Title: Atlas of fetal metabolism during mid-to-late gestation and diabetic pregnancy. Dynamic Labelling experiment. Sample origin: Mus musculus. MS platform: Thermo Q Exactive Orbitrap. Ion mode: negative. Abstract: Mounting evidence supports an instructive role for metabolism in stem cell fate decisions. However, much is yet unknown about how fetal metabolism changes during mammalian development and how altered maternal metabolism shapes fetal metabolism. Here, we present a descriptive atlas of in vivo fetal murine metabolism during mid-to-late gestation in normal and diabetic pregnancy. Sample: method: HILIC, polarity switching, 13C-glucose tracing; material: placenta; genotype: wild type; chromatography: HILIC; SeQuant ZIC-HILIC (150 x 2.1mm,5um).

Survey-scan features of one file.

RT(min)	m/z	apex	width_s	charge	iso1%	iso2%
10.53	200.172	8.1e3	21	-	-	-
10.58	240.870	5.6e4	48	-	-	-
10.58	237.870	3.8e4	44	-	-	-
10.58	234.871	3.8e4	48	-	-	-
10.58	236.869	2.1e4	41	-	-	-
10.58	189.040	1.3e4	14	-	-	-
10.58	294.910	7.2e3	31	-	-	-
10.64	356.386	1.2e5	17	3	39	-
10.64	304.060	6.8e4	14	-	-	-
10.64	162.892	5.8e4	38	-	-	-
10.64	238.869	5.0e4	44	-	-	-
10.64	160.891	4.1e4	44	-	-	-
10.64	159.892	3.8e4	34	-	-	-
10.64	546.074	3.5e4	14	-	-	-
10.64	156.893	3.4e4	38	-	-	-
10.64	239.870	2.5e4	48	-	-	-
10.64	158.892	2.4e4	34	-	-	-
10.64	242.872	2.4e4	44	-	-	-
10.64	164.894	2.1e4	41	-	-	-
10.64	161.893	2.0e4	41	-	-	-
10.64	305.215	8.4e3	35	-	-	-
10.70	340.947	1.1e5	17	-	-	-
10.70	147.028	1.0e5	17	-	-	-
10.70	230.985	9.4e4	17	-	-	-
10.70	274.975	9.1e4	17	-	-	-
10.70	217.015	8.8e4	17	-	-	-
10.70	293.996	6.8e4	14	-	-	-
10.70	380.939	5.8e4	17	-	-	-
10.70	332.959	5.8e4	17	-	-	-
10.70	169.010	5.8e4	17	-	-	-
10.70	130.997	4.8e4	14	-	-	-
10.70	250.957	4.6e4	17	-	-	-
10.70	148.982	4.2e4	14	-	-	-
10.70	446.911	4.0e4	17	-	-	-
10.70	376.923	3.9e4	17	-	-	-
10.70	154.997	3.5e4	20	-	-	-
10.70	354.941	3.5e4	17	-	-	-
10.70	424.088	2.9e4	14	-	-	-
10.70	310.978	2.6e4	14	-	-	-
10.70	151.000	2.2e4	14	-	-	-
10.70	131.035	1.7e4	72	-	-	-
10.70	135.055	1.2e4	48	-	-	-
10.70	141.054	1.0e4	175	-	-	-
10.70	149.059	9.8e3	170	-	-	-
10.70	185.044	8.0e3	38	-	-	-
10.75	175.023	6.8e4	17	-	-	-
10.75	402.010	4.4e4	17	-	-	-
10.75	386.032	3.0e4	14	-	-	-
10.75	356.921	2.9e4	17	-	-	-
10.75	424.026	2.4e4	17	-	-	-
10.75	468.893	2.3e4	14	-	-	-
10.87	740.185	1.2e5	14	-	-	-
10.87	286.067	1.1e5	14	-	-	-
10.87	360.970	9.9e4	17	-	-	-
10.87	369.589	7.4e4	14	-	-	-
10.87	259.022	4.3e4	24	-	-	-
10.87	345.008	4.2e4	17	-	-	-
10.87	326.059	3.8e4	14	-	-	-
10.87	168.989	2.2e4	17	-	-	-
10.87	220.899	1.7e4	37	-	-	-
10.93	260.892	4.7e4	27	-	-	-
10.93	341.998	4.0e4	17	-	-	-
10.93	615.090	3.3e4	23	-	-	-
10.93	238.909	2.7e4	20	-	-	-
10.93	246.056	1.7e4	41	-	-	-
10.98	166.974	8.8e4	20	-	-	-
10.98	286.933	6.7e4	24	-	-	-
10.98	308.915	4.1e4	24	-	-	-
10.98	330.897	2.3e4	20	-	-	-
10.98	208.933	1.7e4	48	-	-	-
10.98	145.013	1.5e4	24	-	-	-
10.98	125.899	9.4e3	51	-	-	-
10.98	307.950	8.0e3	24	-	-	-
11.03	201.134	1.6e5	17	1	8	-
11.03	198.953	3.0e4	715	-	-	-
11.03	135.893	1.4e4	41	-	-	-
11.03	136.039	8.1e3	20	-	-	-
11.03	216.927	8.1e3	52	-	-	-
11.09	246.897	2.0e4	58	-	-	-
11.09	248.894	8.6e3	17	-	-	-
11.15	368.998	3.6e4	17	-	-	-
11.15	282.910	1.4e4	160	-	-	-
11.15	818.260	1.1e4	21	-	-	-
11.15	460.845	9.1e3	98	-	-	-
11.15	426.974	7.7e3	17	-	-	-
11.21	134.893	1.3e5	51	-	-	-
11.21	136.890	4.3e4	48	-	-	-
11.21	180.925	1.5e4	51	-	-	-
11.21	150.000	1.1e4	617	-	-	-
11.21	116.078	1.1e4	82	-	-	-
11.21	452.817	9.6e3	75	-	-	-
11.27	286.890	2.3e4	51	-	-	-
11.27	161.092	1.6e4	32	-	-	-
11.27	352.860	1.3e4	37	-	-	-
11.32	189.123	4.8e4	17	-	-	-
11.32	171.074	1.7e4	21	-	-	-
11.32	204.032	1.2e4	14	-	-	-
11.38	899.286	1.2e4	14	2	83	-
11.38	219.939	9.9e3	105	-	-	-
11.38	100.003	9.2e3	160	-	-	-
11.38	267.957	8.9e3	62	-	-	-
11.38	177.077	8.5e3	41	-	-	-
11.38	307.165	8.5e3	35	-	-	-
11.38	151.050	8.0e3	25	-	-	-
11.38	215.055	7.0e3	21	-	-	-
11.43	114.933	1.4e5	122	-	-	-
11.43	192.910	1.1e5	55	-	-	-
11.43	497.064	1.1e5	14	-	-	-
11.43	196.902	8.7e4	112	-	-	-
11.43	118.925	6.6e4	112	-	-	-
11.43	99.924	6.2e4	139	-	-	-
11.43	273.882	5.7e4	128	-	-	-
11.43	176.894	4.4e4	55	-	-	-
11.43	402.993	4.3e4	14	-	-	-
11.43	601.007	3.5e4	14	-	-	-
11.43	220.935	2.8e4	603	-	-	-
11.43	274.880	2.5e4	112	-	-	-
11.43	244.874	2.1e4	52	-	-	-
11.43	143.914	1.4e4	178	-	-	-
11.43	177.902	1.0e4	88	-	-	-
11.43	185.963	8.4e3	48	-	-	-
11.43	192.102	7.6e3	95	-	-	-
11.50	442.016	7.2e4	17	-	-	-
11.50	543.964	7.1e4	14	-	-	-
11.50	565.945	4.2e4	14	-	-	-
11.50	178.902	3.3e4	132	-	-	-
11.50	362.050	3.0e4	14	-	-	-
11.50	587.927	2.5e4	14	-	-	-
11.50	350.859	2.4e4	55	-	-	-
11.50	347.986	2.0e4	163	-	-	-
11.50	116.923	1.8e4	111	-	-	-
11.50	116.932	1.8e4	135	-	-	-
11.50	156.920	1.8e4	128	-	-	-
11.50	194.913	1.7e4	91	-	-	-
11.50	270.888	1.6e4	92	-	-	-
11.50	237.098	1.6e4	18	-	-	-
11.50	194.895	1.2e4	51	-	-	-
11.50	366.843	1.1e4	62	-	-	-
11.50	284.866	1.1e4	45	-	-	-
11.50	305.215	9.1e3	28	-	-	-
11.50	313.014	8.7e3	45	-	-	-
11.50	230.935	8.6e3	21	-	-	-
11.50	207.936	7.7e3	68	-	-	-
11.56	131.035	2.0e4	55	-	-	-
11.56	433.948	1.7e4	146	-	-	-
11.56	258.903	1.4e4	163	-	-	-
11.56	159.101	7.9e3	44	-	-	-
11.61	293.898	2.0e4	125	-	-	-
11.61	178.053	1.2e4	125	-	-	-
11.61	196.928	1.1e4	160	-	-	-
11.61	453.951	1.0e4	108	-	-	-
11.61	522.803	8.8e3	101	-	-	-
11.61	224.905	8.7e3	55	-	-	-
11.61	264.160	8.2e3	52	-	-	-
11.61	144.065	8.0e3	57	-	-	-
11.67	310.877	8.7e4	170	-	-	-
11.67	330.879	1.4e4	153	-	-	-
11.67	200.173	8.4e3	141	-	-	-
11.67	213.148	8.2e3	62	-	-	-
11.73	128.070	7.0e4	17	-	-	-
11.73	144.974	3.7e4	115	-	-	-
11.73	343.895	2.7e4	122	-	-	-
11.73	434.854	1.2e4	81	-	-	-
11.73	347.885	8.8e3	27	-	-	-
11.73	384.857	7.8e3	30	-	-	-
11.78	187.144	6.3e4	17	-	-	-
11.78	456.834	1.7e4	112	-	-	-
11.78	360.887	1.7e4	142	-	-	-
11.78	110.938	1.0e4	85	-	-	-
11.78	313.900	9.5e3	88	-	-	-
11.78	72.968	8.6e3	43	-	-	-
11.78	158.081	6.9e3	54	-	-	-
11.84	244.905	1.1e5	173	-	-	-
11.84	350.869	6.2e4	167	-	-	-
11.84	260.928	1.7e4	170	-	-	-
11.84	327.984	1.6e4	492	-	-	-
11.84	194.914	1.4e4	63	-	-	-
11.84	210.080	1.4e4	84	-	-	-
11.84	426.974	1.1e4	67	-	-	-
11.84	105.054	9.1e3	273	-	-	-
11.84	539.912	8.8e3	71	-	-	-
11.84	197.902	8.7e3	43	-	-	-
11.84	359.890	8.4e3	30	-	-	-
11.84	202.951	7.7e3	30	-	-	-
11.84	226.108	7.6e3	57	-	-	-
11.84	276.931	6.9e3	17	-	-	-
11.84	229.918	6.8e3	24	-	-	-
11.90	400.867	1.1e5	118	-	-	-
11.90	206.949	1.1e5	403	-	-	-
11.90	277.924	7.7e4	170	-	-	-
11.90	268.924	6.5e4	122	-	-	-
11.90	321.010	2.6e4	176	-	-	-
11.90	138.909	1.9e4	118	-	-	-
11.90	361.003	1.3e4	111	-	-	-
11.90	359.869	1.3e4	160	-	-	-
11.90	145.982	1.1e4	202	-	-	-
11.90	286.924	1.0e4	98	-	-	-
11.90	109.028	7.3e3	68	-	-	-
11.90	356.866	7.2e3	17	-	-	-
11.95	417.974	5.4e4	118	-	-	-
